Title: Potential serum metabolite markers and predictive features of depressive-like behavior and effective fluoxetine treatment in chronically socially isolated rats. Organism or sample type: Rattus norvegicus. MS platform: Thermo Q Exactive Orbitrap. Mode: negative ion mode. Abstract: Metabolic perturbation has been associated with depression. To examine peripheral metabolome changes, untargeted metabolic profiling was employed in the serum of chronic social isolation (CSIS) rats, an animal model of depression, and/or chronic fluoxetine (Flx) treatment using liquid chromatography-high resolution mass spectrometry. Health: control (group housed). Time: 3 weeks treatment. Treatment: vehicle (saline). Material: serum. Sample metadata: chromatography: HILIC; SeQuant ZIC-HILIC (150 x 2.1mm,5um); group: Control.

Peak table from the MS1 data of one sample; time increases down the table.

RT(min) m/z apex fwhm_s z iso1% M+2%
11.31 712.8994 3.1e5 16 - - -
11.31 79.2387 2.4e5 36 - - -
11.31 374.9065 2.3e5 42 - - -
11.31 644.9090 2.1e5 23 - - -
11.31 62.2412 2.0e5 39 - - -
11.31 96.2363 1.7e5 39 - - -
11.37 452.8894 2.5e5 23 - - -
11.37 768.4085 1.7e5 13 - - -
11.37 154.9973 1.4e5 36 - - -
11.37 555.4058 1.3e5 29 - - -
11.37 248.9398 7.6e4 39 - - -
11.37 132.9247 6.6e4 32 - - -
11.42 112.9924 6.1e5 42 - - -
11.42 733.9151 5.2e5 10 - - -
11.42 292.9867 3.8e5 42 - - -
11.42 113.0186 3.0e5 23 - - -
11.42 112.0531 2.8e5 10 - - -
11.42 180.9655 2.6e5 36 - - -
11.42 158.0162 1.2e5 45 - - -
11.42 714.8442 1.0e5 39 - - -
11.42 202.9296 7.7e4 36 - - -
11.42 181.2213 7.3e4 26 - - -
11.48 799.8687 6.2e5 26 - - -
11.48 738.8883 5.7e5 36 - - -
11.48 112.9804 3.7e5 23 - - -
11.48 894.8411 3.6e5 26 - - -
11.48 833.8615 3.3e5 29 - - -
11.48 496.9491 2.6e5 42 - - -
11.48 510.8810 1.9e5 42 - - -
11.48 651.8712 1.6e5 36 - - -
11.48 700.9123 1.6e5 33 - - -
11.48 685.8656 1.6e5 36 - - -
11.48 719.8589 1.5e5 29 - - -
11.48 316.9178 1.1e5 16 - - -
11.48 160.0230 1.1e5 29 - - -
11.48 180.9631 1.1e5 39 - - -
11.48 80.5428 8.4e4 26 - - -
11.53 112.9551 3.4e5 36 - - -
11.53 316.9633 2.4e5 39 - - -
11.53 180.9830 2.1e5 29 - - -
11.53 115.9220 1.3e5 68 - - -
11.53 787.8468 1.1e5 26 - - -
11.53 523.9170 1.0e5 36 - - -
11.59 589.3992 5.7e5 29 - - -
11.59 554.9039 5.5e5 29 - - -
11.59 731.8806 5.3e5 36 2 45 -
11.59 428.9613 2.6e5 42 - - -
11.59 698.3889 2.2e5 19 - - -
11.59 651.9130 2.0e5 10 - - -
11.59 112.9730 1.9e5 36 - - -
11.59 113.0020 1.4e5 39 - - -
11.59 130.0885 1.1e5 62 - - -
11.59 209.0672 9.6e4 91 - - -
11.59 399.9539 9.5e4 29 - - -
11.59 76.7658 7.6e4 36 - - -
11.59 129.0206 7.2e4 52 - - -
11.59 89.0024 6.1e4 69 - - -
11.64 663.8933 6.2e5 29 - - -
11.64 127.0025 3.1e5 42 - - -
11.64 800.3690 2.4e5 29 - - -
11.64 664.3954 2.1e5 32 - - -
11.64 564.9369 1.9e5 36 - - -
11.64 578.8689 1.9e5 42 - - -
11.64 646.8561 1.5e5 39 - - -
11.64 630.4009 1.4e5 32 - - -
11.64 739.8923 1.3e5 33 - - -
11.64 753.8536 1.0e5 23 - - -
11.64 766.8787 9.8e4 29 - - -
11.64 671.9049 9.3e4 39 - - -
11.69 718.9020 4.1e5 10 - - -
11.69 310.0164 2.7e5 10 - - -
11.69 113.0190 2.5e5 29 - - -
11.69 74.0249 1.7e5 16 - - -
11.75 152.0607 5.9e5 13 - - -
11.75 102.0571 4.0e5 10 - - -
11.75 217.0835 3.1e5 10 - - -
11.75 394.8904 5.2e4 23 - - -
11.80 455.1023 1.8e5 13 - - -
11.80 89.0289 1.7e5 19 - - -
11.86 129.9769 8.6e4 39 - - -
11.86 329.0101 4.8e4 23 - - -
11.91 125.0192 2.2e5 10 - - -
11.91 293.0490 1.9e5 16 - - -
11.91 116.0730 6.0e4 106 - - -
11.96 189.0889 4.5e5 13 - - -
11.96 235.0314 2.1e5 10 - - -
11.96 89.0224 1.9e5 23 - - -
11.96 112.9838 1.8e5 16 - - -
11.96 325.0627 1.3e5 10 - - -
11.96 263.0383 5.9e4 59 - - -
12.02 101.0731 3.9e5 13 - - -
12.02 214.0472 3.4e5 13 - - -
12.02 167.0448 2.8e5 13 - - -
12.02 230.0395 2.5e5 10 - - -
12.02 89.0221 2.3e5 32 - - -
12.02 205.0178 2.3e5 13 - - -
12.02 109.0421 2.1e5 10 - - -
12.02 74.0248 1.7e5 10 - - -
12.02 303.0809 1.6e5 10 - - -
12.02 89.0208 9.7e4 19 - - -
